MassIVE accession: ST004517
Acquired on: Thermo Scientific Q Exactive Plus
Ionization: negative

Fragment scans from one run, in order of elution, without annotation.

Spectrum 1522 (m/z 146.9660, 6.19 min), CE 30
    123.946	3
    102.949	24
    99.976	3
    90.933	4
    87.925	7
    61.988	100

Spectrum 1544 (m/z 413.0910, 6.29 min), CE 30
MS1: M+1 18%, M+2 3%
    413.091	100
    334.136	6
    333.134	98
    303.121	2
    181.087	2
    175.076	1
    123.046	1
    122.161	1
    122.037	2
    114.057	1
    79.957	4
    71.925	1

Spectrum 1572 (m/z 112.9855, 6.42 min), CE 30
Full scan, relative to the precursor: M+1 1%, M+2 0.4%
    97.440	100
    76.902	79
    72.085	75
    71.362	78
    56.712	82
    56.136	83

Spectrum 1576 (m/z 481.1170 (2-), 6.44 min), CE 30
    772.814	2
    481.116	100
    285.037	12
    284.032	51
    283.024	3
    256.035	4
    255.029	14
    227.034	8
    209.045	4
    208.038	5
    206.058	3
    194.022	2
    192.039	3
    191.035	23
    177.019	3
    176.011	6
    152.011	3
    69.102	3

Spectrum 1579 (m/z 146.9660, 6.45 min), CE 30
    129.017	4
    123.946	4
    102.949	22
    98.015	3
    90.933	5
    89.949	3
    87.925	8
    69.896	3
    67.020	4
    61.988	100

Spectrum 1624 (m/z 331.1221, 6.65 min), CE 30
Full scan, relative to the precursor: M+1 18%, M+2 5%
    331.122	100
    301.109	2
    301.076	1
    276.722	1
    169.033	1
    158.061	1
    131.037	1
    129.103	2
    108.914	1
    96.960	3
    79.957	1
    56.029	1

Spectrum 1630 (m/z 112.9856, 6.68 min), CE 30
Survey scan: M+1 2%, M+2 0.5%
    101.704	86
    99.752	89
    97.440	100
    84.378	97
    78.741	86
    65.760	86
    50.590	90

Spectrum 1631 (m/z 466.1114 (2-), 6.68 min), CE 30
    466.110	100
    447.095	3
    285.037	17
    284.032	72
    256.037	5
    255.030	20
    249.477	3
    227.035	9
    179.035	7
    178.027	6
    176.048	5
    162.030	4
    161.024	43
    137.024	6
    135.045	3
    134.037	5
    107.979	3
    99.008	4

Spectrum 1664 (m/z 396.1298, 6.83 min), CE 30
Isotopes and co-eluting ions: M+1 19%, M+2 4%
    334.138	9
    333.134	100
    151.026	2
    69.933	3
    65.027	2
    61.988	99

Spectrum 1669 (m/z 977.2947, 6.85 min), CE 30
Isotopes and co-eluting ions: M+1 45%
    977.295	78
    771.221	12
    753.215	5
    429.083	3
    301.124	2
    286.043	3
    285.040	44
    284.033	100
    283.025	6
    257.045	3
    256.038	6
    255.030	38
    227.036	11
    205.051	8
    191.035	3
    190.028	6
    178.999	5
    151.004	3

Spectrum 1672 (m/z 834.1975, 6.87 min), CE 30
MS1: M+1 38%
    772.328	7
    772.200	25
    771.199	98
    609.148	29
    585.464	4
    285.039	35
    284.032	100
    283.026	5
    257.045	5
    256.037	5
    255.030	16
    227.034	6
    193.242	6
    193.091	5
    179.036	5
    161.024	70
    133.029	11
    107.056	4

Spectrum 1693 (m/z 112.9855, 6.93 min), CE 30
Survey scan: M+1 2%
    89.366	90
    89.360	93
    65.637	89
    64.980	86
    59.466	94
    50.891	100
